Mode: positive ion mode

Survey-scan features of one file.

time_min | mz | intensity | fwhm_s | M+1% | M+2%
9.83 | 169.979 | 1.4e1 | 4 | - | -
9.83 | 100.013 | 6.1e0 | 5 | - | -
9.83 | 102.032 | 5.1e0 | 6 | - | -
9.83 | 110.519 | 5.1e0 | 5 | - | -
9.83 | 115.966 | 2.3e1 | 9 | - | -
9.84 | 100.510 | 2.8e1 | 30 | - | -
9.84 | 183.085 | 1.3e1 | 7 | - | -
9.84 | 112.519 | 1.1e1 | 9 | - | -
9.84 | 201.011 | 8.1e0 | 4 | - | -
9.84 | 171.159 | 4.1e0 | 4 | - | -
9.85 | 184.983 | 2.6e1 | 6 | - | -
9.85 | 101.076 | 6.1e0 | 6 | - | -
9.85 | 213.890 | 6.1e0 | 4 | - | -
9.85 | 113.517 | 4.1e0 | 4 | - | -
9.85 | 101.009 | 3.0e0 | 7 | - | -
9.86 | 109.983 | 2.0e0 | 5 | - | -
9.88 | 147.971 | 6.1e0 | 3 | - | -
9.89 | 159.966 | 1.8e1 | 4 | - | -
9.89 | 110.527 | 7.1e0 | 4 | - | -
9.90 | 300.913 | 2.0e0 | 5 | - | -
9.91 | 101.071 | 9.1e0 | 6 | - | -
9.92 | 114.016 | 4.1e0 | 5 | - | -
9.93 | 149.954 | 8.1e0 | 7 | - | -
9.93 | 130.007 | 7.1e0 | 3 | - | -
9.94 | 147.976 | 6.1e0 | 3 | - | -
9.94 | 303.888 | 1.4e1 | 6 | - | -
9.94 | 102.027 | 9.1e0 | 6 | - | -
9.94 | 155.978 | 4.1e0 | 4 | - | -
9.95 | 111.519 | 1.5e1 | 5 | - | -
9.96 | 241.886 | 3.0e1 | 7 | - | -
9.96 | 154.988 | 2.6e1 | 3 | - | -
9.98 | 410.783 | 3.0e0 | 4 | - | -
9.99 | 153.991 | 9.1e0 | 4 | - | -
10.00 | 113.018 | 1.5e1 | 5 | - | -
10.00 | 112.517 | 1.2e1 | 7 | - | -
10.00 | 199.985 | 6.3e0 | 5 | - | -
10.00 | 100.014 | 9.0e0 | 6 | - | -
10.00 | 165.993 | 6.1e0 | 7 | - | -
10.01 | 111.983 | 2.3e1 | 8 | - | -
10.01 | 112.964 | 2.3e1 | 8 | - | -
10.01 | 236.947 | 9.1e0 | 4 | - | -
10.01 | 446.241 | 8.1e0 | 4 | - | -
10.02 | 184.985 | 2.6e1 | 8 | - | -
10.02 | 169.981 | 1.7e1 | 7 | - | -
10.02 | 110.526 | 6.1e0 | 8 | - | -
10.03 | 147.969 | 9.1e0 | 4 | - | -
10.04 | 100.510 | 2.9e1 | 12 | - | -
10.05 | 275.899 | 4.1e0 | 7 | - | -
10.05 | 243.882 | 1.0e1 | 8 | - | -
10.05 | 126.958 | 9.2e0 | 4 | - | -
10.05 | 111.123 | 7.1e0 | 3 | - | -
10.05 | 102.131 | 5.1e0 | 5 | - | -
10.06 | 241.888 | 2.7e1 | 6 | - | -
10.06 | 143.962 | 2.2e1 | 3 | - | -
10.06 | 146.978 | 5.1e0 | 3 | - | -
10.07 | 153.977 | 1.0e1 | 5 | - | -
10.08 | 129.957 | 5.1e0 | 2 | - | -
10.08 | 102.509 | 3.0e0 | 10 | - | -
10.09 | 201.014 | 1.0e1 | 6 | - | -
10.09 | 183.082 | 6.1e0 | 4 | - | -
10.10 | 303.898 | 1.1e1 | 6 | - | -
10.11 | 111.524 | 2.3e1 | 13 | - | -
10.11 | 306.893 | 5.1e0 | 4 | - | -
10.11 | 111.112 | 3.0e0 | 4 | - | -
10.11 | 139.026 | 5.7e0 | 3 | - | -
10.11 | 131.967 | 4.3e0 | 4 | - | -
10.11 | 114.013 | 4.1e0 | 3 | - | -
10.12 | 141.002 | 1.4e1 | 6 | - | -
10.12 | 114.970 | 8.1e0 | 7 | - | -
10.13 | 112.521 | 1.7e1 | 3 | - | -
10.14 | 126.963 | 8.1e0 | 7 | - | -
10.14 | 102.122 | 7.1e0 | 4 | - | -
10.14 | 102.033 | 5.1e0 | 3 | - | -
10.15 | 143.960 | 2.3e1 | 4 | - | -
10.15 | 284.911 | 4.1e0 | 5 | - | -
10.15 | 147.966 | 4.1e0 | 6 | - | -
10.16 | 110.018 | 3.0e1 | 4 | - | -
10.16 | 142.957 | 6.7e0 | 8 | - | -
10.16 | 407.170 | 3.0e0 | 4 | - | -
10.17 | 497.322 | 3.2e1 | 6 | - | -
10.17 | 169.981 | 1.8e1 | 3 | - | -
10.18 | 367.154 | 3.3e1 | 9 | - | -
10.18 | 694.407 | 2.9e1 | 5 | - | -
10.18 | 149.954 | 9.1e0 | 4 | - | -
10.18 | 119.093 | 3.0e0 | 4 | - | -
10.18 | 704.312 | 2.0e0 | 4 | - | -
10.19 | 111.520 | 2.1e1 | 14 | - | -
10.19 | 571.256 | 1.0e1 | 5 | - | -
10.19 | 415.219 | 1.0e1 | 6 | - | -
10.20 | 659.378 | 3.1e1 | 5 | - | -
10.20 | 115.965 | 2.7e1 | 7 | - | -
10.20 | 147.970 | 7.1e0 | 5 | - | -
10.22 | 699.352 | 1.9e1 | 4 | - | -
10.22 | 130.007 | 1.1e1 | 7 | - | -
10.22 | 113.020 | 1.5e1 | 8 | - | -
10.23 | 113.014 | 1.1e1 | 7 | - | -
10.23 | 700.364 | 9.1e0 | 5 | - | -
10.23 | 109.021 | 5.1e0 | 2 | - | -
10.23 | 185.986 | 5.1e0 | 4 | - | -
10.23 | 301.157 | 2.0e0 | 5 | - | -
10.23 | 111.682 | 2.0e0 | 3 | - | -
10.24 | 368.146 | 1.6e1 | 7 | - | -
10.24 | 223.985 | 7.1e0 | 5 | - | -
10.24 | 114.970 | 7.1e0 | 3 | - | -
10.25 | 159.967 | 1.5e1 | 14 | - | -
10.25 | 153.990 | 1.3e1 | 4 | - | -
10.25 | 381.249 | 6.1e0 | 5 | - | -
10.25 | 101.006 | 5.1e0 | 8 | - | -
10.25 | 183.998 | 4.5e0 | 6 | - | -
10.26 | 137.996 | 3.0e0 | 2 | - | -
10.27 | 677.380 | 8.1e0 | 4 | - | -
10.27 | 117.963 | 1.1e1 | 8 | - | -
10.27 | 135.122 | 9.1e0 | 3 | - | -
10.27 | 139.026 | 3.0e0 | 4 | - | -
10.28 | 477.288 | 1.1e1 | 5 | - | -
10.28 | 191.186 | 7.1e0 | 5 | - | -
10.28 | 452.222 | 2.0e0 | 4 | - | -
10.29 | 659.377 | 2.4e1 | 5 | - | -
10.29 | 337.247 | 1.0e1 | 2 | - | -
10.29 | 245.887 | 6.8e0 | 4 | - | -
10.29 | 284.904 | 4.1e0 | 4 | - | -
10.31 | 243.880 | 1.1e1 | 6 | - | -
10.31 | 131.976 | 3.0e0 | 6 | - | -
10.32 | 184.988 | 2.4e1 | 15 | - | -
10.32 | 112.528 | 9.6e0 | 4 | - | -
10.32 | 112.090 | 6.1e0 | 4 | - | -
10.32 | 109.520 | 3.0e0 | 6 | - | -
10.33 | 143.959 | 1.7e1 | 8 | - | -
10.33 | 112.966 | 1.5e1 | 4 | - | -
10.33 | 102.132 | 5.1e0 | 4 | - | -
10.33 | 187.956 | 3.6e0 | 6 | - | -
10.34 | 115.969 | 2.5e1 | 12 | - | -
10.34 | 169.980 | 1.8e1 | 3 | - | -
10.34 | 101.509 | 7.1e0 | 7 | - | -
10.34 | 498.312 | 6.1e0 | 5 | - | -
10.34 | 124.958 | 5.1e0 | 9 | - | -
10.35 | 147.970 | 7.1e0 | 6 | - | -
10.36 | 111.983 | 2.1e1 | 10 | - | -
10.38 | 172.001 | 1.2e1 | 3 | - | -
10.38 | 275.893 | 7.1e0 | 5 | - | -
10.38 | 286.123 | 5.1e0 | 4 | - | -
10.39 | 154.993 | 2.2e1 | 6 | - | -
10.41 | 617.266 | 5.1e0 | 6 | - | -
10.41 | 110.519 | 5.1e0 | 5 | - | -
10.42 | 112.521 | 1.3e1 | 5 | - | -
10.42 | 213.149 | 4.1e0 | 5 | - | -
10.43 | 366.145 | 2.0e1 | 5 | - | -
10.43 | 145.939 | 1.4e1 | 4 | - | -
10.43 | 101.969 | 6.1e0 | 3 | - | -
10.43 | 182.193 | 3.0e0 | 5 | - | -
10.44 | 700.363 | 2.1e1 | 4 | - | -
10.44 | 112.963 | 1.1e1 | 5 | - | -
10.44 | 282.902 | 8.1e0 | 3 | - | -
10.44 | 705.370 | 6.1e0 | 4 | - | -
10.44 | 241.884 | 2.3e1 | 12 | - | -
10.44 | 111.518 | 2.1e1 | 5 | - | -
10.44 | 165.988 | 1.3e1 | 6 | - | -
10.44 | 110.523 | 7.1e0 | 3 | - | -
10.44 | 245.880 | 5.1e0 | 4 | - | -
10.44 | 410.782 | 2.0e0 | 5 | - | -
10.45 | 261.229 | 2.6e1 | 4 | - | -
10.45 | 701.362 | 2.1e1 | 2 | - | -
10.45 | 515.320 | 1.2e1 | 8 | - | -
10.45 | 201.012 | 1.1e1 | 9 | - | -
10.45 | 114.966 | 9.1e0 | 4 | - | -
10.45 | 733.338 | 7.1e0 | 5 | - | -
10.45 | 734.310 | 5.1e0 | 4 | - | -
10.45 | 185.990 | 4.1e0 | 4 | - | -
10.45 | 407.192 | 4.1e0 | 3 | - | -
10.45 | 715.315 | 4.1e0 | 4 | - | -
10.46 | 497.316 | 2.0e1 | 9 | - | -
10.46 | 368.648 | 1.0e1 | 3 | - | -
10.47 | 659.356 | 2.7e1 | 5 | - | -
10.47 | 158.012 | 8.1e0 | 4 | - | -
10.47 | 705.352 | 8.1e0 | 4 | - | -
10.47 | 293.222 | 5.1e0 | 6 | - | -
10.48 | 335.258 | 3.6e1 | 5 | - | -
10.48 | 615.307 | 5.1e0 | 7 | - | -
10.48 | 480.303 | 2.0e0 | 5 | - | -
10.49 | 572.273 | 6.1e0 | 3 | - | -
10.49 | 879.252 | 2.0e0 | 4 | - | -
10.49 | 159.969 | 1.2e1 | 3 | - | -
10.49 | 151.994 | 5.1e0 | 4 | - | -
10.49 | 113.510 | 2.0e0 | 5 | - | -
10.50 | 115.968 | 2.9e1 | 11 | - | -
10.50 | 571.241 | 8.1e0 | 3 | - | -
10.50 | 413.236 | 4.1e0 | 5 | - | -
10.50 | 126.953 | 4.1e0 | 5 | - | -
10.51 | 182.988 | 1.8e1 | 4 | - | -
10.51 | 142.993 | 9.1e0 | 5 | - | -
10.52 | 153.985 | 1.3e1 | 5 | - | -
10.52 | 303.898 | 7.8e0 | 3 | - | -
10.52 | 696.385 | 5.1e0 | 6 | - | -
10.53 | 677.399 | 8.1e0 | 3 | - | -
10.53 | 471.134 | 6.1e0 | 6 | - | -
10.53 | 100.959 | 4.1e0 | 5 | - | -
10.54 | 726.290 | 4.1e0 | 6 | - | -
10.54 | 673.240 | 3.6e0 | 4 | - | -
10.55 | 468.303 | 5.1e0 | 8 | - | -
10.55 | 243.220 | 5.1e0 | 5 | - | -
